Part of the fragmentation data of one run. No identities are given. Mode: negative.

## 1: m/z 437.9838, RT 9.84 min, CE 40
[267.2328,56] / [268.2363,49] / [269.2392,100] / [270.2419,8]

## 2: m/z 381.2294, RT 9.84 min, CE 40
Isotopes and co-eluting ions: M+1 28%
[78.9578,13] / [79.9561,8] / [96.9588,56] / [122.9745,3] / [152.9947,26] / [381.2323,100]

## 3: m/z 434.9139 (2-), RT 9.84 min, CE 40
[267.2332,100]

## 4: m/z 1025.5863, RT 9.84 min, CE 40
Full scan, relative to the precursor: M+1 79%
[78.9578,72] / [96.9684,9] / [152.9947,100] / [253.2163,4] / [267.2328,59] / [560.2987,29] / [1025.5881,31]

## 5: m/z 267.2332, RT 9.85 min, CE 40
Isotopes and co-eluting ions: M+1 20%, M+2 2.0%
[267.1488,1] / [267.1620,1] / [267.2331,100] / [267.3007,1]

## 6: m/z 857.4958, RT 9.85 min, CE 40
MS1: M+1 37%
[78.9578,62] / [96.9682,5] / [152.9948,100] / [253.2171,23] / [267.2327,54] / [421.2357,90] / [435.2514,27]

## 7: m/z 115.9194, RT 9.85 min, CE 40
[99.9245,29] / [100.9244,1] / [115.9196,100]

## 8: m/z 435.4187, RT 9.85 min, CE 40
[267.2331,100]

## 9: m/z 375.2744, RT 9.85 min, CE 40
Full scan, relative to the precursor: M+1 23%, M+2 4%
[102.9556,50] / [160.0979,26] / [218.7627,100] / [218.7835,35]

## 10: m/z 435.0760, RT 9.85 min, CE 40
[267.2331,100]

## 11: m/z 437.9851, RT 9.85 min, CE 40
[78.9578,6] / [110.9840,4] / [218.7699,5] / [267.2329,53] / [268.2363,52] / [269.2391,100] / [270.2422,8]

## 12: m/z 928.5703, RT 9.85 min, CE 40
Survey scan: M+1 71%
[78.9578,5] / [267.2327,42] / [295.2638,100] / [435.2513,21] / [492.3098,59]

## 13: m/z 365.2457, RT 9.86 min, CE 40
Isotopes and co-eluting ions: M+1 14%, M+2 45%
[105.9585,8] / [137.8256,8] / [217.9409,100]

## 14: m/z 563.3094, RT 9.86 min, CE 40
[78.9578,57] / [96.9680,6] / [152.9947,100] / [179.0095,4] / [217.9060,5] / [217.9474,7] / [255.2327,74] / [267.2326,13] / [268.2354,7] / [307.0697,19] / [409.2354,6] / [563.3096,74]

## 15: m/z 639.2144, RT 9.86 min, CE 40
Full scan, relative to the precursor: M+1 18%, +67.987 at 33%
[78.9578,24] / [112.9844,15] / [115.9193,7] / [152.9947,35] / [267.2327,100] / [268.2368,6] / [435.2514,42] / [503.2384,24] / [575.2853,5] / [607.3093,6]

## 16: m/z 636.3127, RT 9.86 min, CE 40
[78.9577,63] / [96.9685,5] / [152.9947,100] / [171.0052,5] / [220.9315,4] / [220.9527,5] / [267.2328,40] / [421.2354,21] / [560.2990,33] / [575.3124,8]

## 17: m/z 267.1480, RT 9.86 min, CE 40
[66.8067,100]

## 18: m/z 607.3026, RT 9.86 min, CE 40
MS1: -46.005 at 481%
[78.9578,64] / [96.9681,4] / [152.9947,100] / [153.9979,4] / [218.7563,11] / [267.2326,5] / [409.2361,35] / [575.2826,4] / [607.2952,9]

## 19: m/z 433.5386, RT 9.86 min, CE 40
[78.9578,6] / [110.9841,5] / [267.2330,100]

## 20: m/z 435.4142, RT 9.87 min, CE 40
[267.2335,100] / [268.2361,4]

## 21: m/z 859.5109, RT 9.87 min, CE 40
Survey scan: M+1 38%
[78.9578,14] / [110.9842,4] / [152.9947,12] / [185.0217,5] / [255.2326,79] / [267.2328,100] / [268.2355,4] / [422.2397,5] / [423.2511,44] / [435.2520,56]

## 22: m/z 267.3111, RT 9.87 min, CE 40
[66.8066,100]

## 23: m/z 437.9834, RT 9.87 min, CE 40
[78.9577,4] / [267.2328,56] / [268.2363,52] / [269.2392,100] / [270.2422,9]

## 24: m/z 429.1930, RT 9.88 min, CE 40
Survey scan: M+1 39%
[99.9244,6] / [100.9323,18] / [115.9195,100] / [116.9273,7] / [172.9537,7] / [217.8194,8] / [429.1942,14]

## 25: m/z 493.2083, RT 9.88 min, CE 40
[78.9578,6] / [295.2639,33] / [296.2675,100]

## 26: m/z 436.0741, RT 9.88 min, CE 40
[78.9578,10] / [110.9840,7] / [267.2331,100] / [268.2364,75]

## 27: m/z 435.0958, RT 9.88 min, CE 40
[267.2331,100]

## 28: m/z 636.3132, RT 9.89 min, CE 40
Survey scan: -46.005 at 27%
[78.9577,66] / [96.9685,9] / [115.9195,7] / [152.9947,100] / [171.0057,4] / [200.2264,4] / [267.2328,38] / [292.0596,4] / [421.2359,17] / [464.2771,5] / [560.2994,31] / [575.3092,5]

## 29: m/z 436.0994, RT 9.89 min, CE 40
[267.2335,100] / [268.2363,29]

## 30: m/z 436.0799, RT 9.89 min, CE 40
[267.2339,100] / [268.2363,20]

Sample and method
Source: Edwardsiella tarda
Mass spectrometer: Agilent 6470A
Sample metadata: strain: ATCC 15947; time: 5 h; material: Bacterial cells; treatment: control (no arginine); medium: M9 minimal medium; chromatography: Normal phase; Agilent ZORBAX Eclipse Plus C18 (100 x 2.1 mm, 3.5 µm)
Study: Impact of Exogenous Arginine Addition on the Bacterial Metabolome
Accession: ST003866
